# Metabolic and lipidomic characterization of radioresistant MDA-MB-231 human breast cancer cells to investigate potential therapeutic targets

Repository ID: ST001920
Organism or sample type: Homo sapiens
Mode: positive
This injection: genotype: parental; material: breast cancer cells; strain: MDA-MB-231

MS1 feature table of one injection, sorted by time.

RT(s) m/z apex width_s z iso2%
8 1054.2 1.5e4 1 - -
8 1062.5 1.5e4 1 - -
8 591.6 1.4e4 2 - -
8 745.6 1.3e4 3 - -
8 647.3 1.2e4 2 - -
8 677.1 1.2e4 2 - -
8 1044.3 1.2e4 3 1 -
8 600.2 1.2e4 1 - -
8 1106.1 9.6e3 1 1 -
8 734.1 2.0e4 3 - -
8 945.1 1.7e4 3 - -
8 522.7 1.6e4 4 - -
8 1082.8 1.4e4 1 - -
8 1059.7 1.2e4 2 - -
8 657.8 1.2e4 1 - -
8 1073.8 1.2e4 4 - -
8 535.2 1.1e4 1 - -
8 1027.9 1.6e4 1 - -
8 1070.6 1.5e4 1 - -
8 984.7 1.3e4 4 - -
8 840.6 1.3e4 4 - -
8 987.4 1.3e4 3 - -
8 531.7 1.2e4 1 - -
8 1028.6 1.1e4 1 - -
8 691.3 1.1e4 2 - -
8 921.0 1.1e4 2 - -
8 1157.3 9.9e3 2 - -
9 792.4 2.0e4 8 - -
9 733.1 1.9e4 1 - -
9 628.0 1.3e4 2 - -
9 843.3 1.2e4 2 - -
9 565.1 1.2e4 1 - -
9 667.9 1.1e4 1 - -
9 673.0 9.9e3 2 - -
9 1026.0 9.4e3 1 - -
9 799.4 2.1e4 5 - -
9 769.5 1.9e4 3 - -
9 684.1 1.8e4 3 - -
9 1043.8 1.6e4 3 - -
9 812.1 1.5e4 2 - -
9 633.1 1.5e4 6 - -
9 842.9 1.3e4 2 - -
9 599.9 1.3e4 2 - -
9 781.6 1.3e4 2 - -
9 657.1 1.3e4 5 - -
9 1170.6 1.2e4 2 - -
9 1045.9 1.2e4 3 - -
9 906.0 1.1e4 2 - -
9 636.4 1.1e4 1 - -
9 671.6 9.9e3 1 - -
9 735.6 2.0e4 9 - -
9 562.9 1.8e4 3 - -
9 1036.3 1.7e4 5 - -
9 894.9 1.5e4 7 - -
9 631.7 1.4e4 1 - -
9 1053.7 1.3e4 3 - -
9 766.5 1.3e4 3 - -
9 1069.6 1.2e4 2 - -
9 731.9 1.2e4 1 - -
9 944.0 1.2e4 7 - -
9 829.8 1.2e4 2 - -
9 1130.5 1.1e4 1 - -
9 601.2 1.1e4 2 - -
9 1129.8 1.1e4 2 - -
9 1029.8 9.8e3 1 - -
9 771.7 9.5e3 1 - -
9 1038.5 9.4e3 1 - -
9 585.2 2.1e4 4 - -
9 807.1 1.6e4 2 - -
9 986.6 1.5e4 2 - -
9 690.3 1.4e4 3 - -
9 763.6 1.4e4 1 - -
9 523.1 1.4e4 3 - -
9 1027.2 1.2e4 2 - -
9 1100.1 1.1e4 2 - -
9 1076.2 2.0e4 1 - -
9 986.2 1.8e4 8 - -
9 606.7 1.7e4 6 - -
9 1068.9 1.4e4 1 - -
9 766.5 1.4e4 4 - -
9 1169.5 1.3e4 1 - -
9 809.2 1.3e4 1 - -
9 844.7 1.3e4 4 - -
9 597.3 1.2e4 1 - -
9 936.2 1.2e4 1 - -
9 598.0 1.1e4 1 - -
9 693.8 1.1e4 2 - -
9 814.5 2.0e4 6 - -
9 617.1 1.6e4 7 - -
9 1072.8 1.6e4 3 - -
9 1041.7 1.6e4 2 - -
9 828.7 1.6e4 8 - -
9 960.1 1.5e4 2 - -
9 1007.3 1.4e4 1 - -
9 752.4 1.4e4 8 - -
9 844.1 1.3e4 5 - -
9 1054.2 1.3e4 5 - -
9 764.4 1.3e4 2 - -
9 1155.9 1.3e4 3 - -
9 1087.7 1.3e4 2 - -
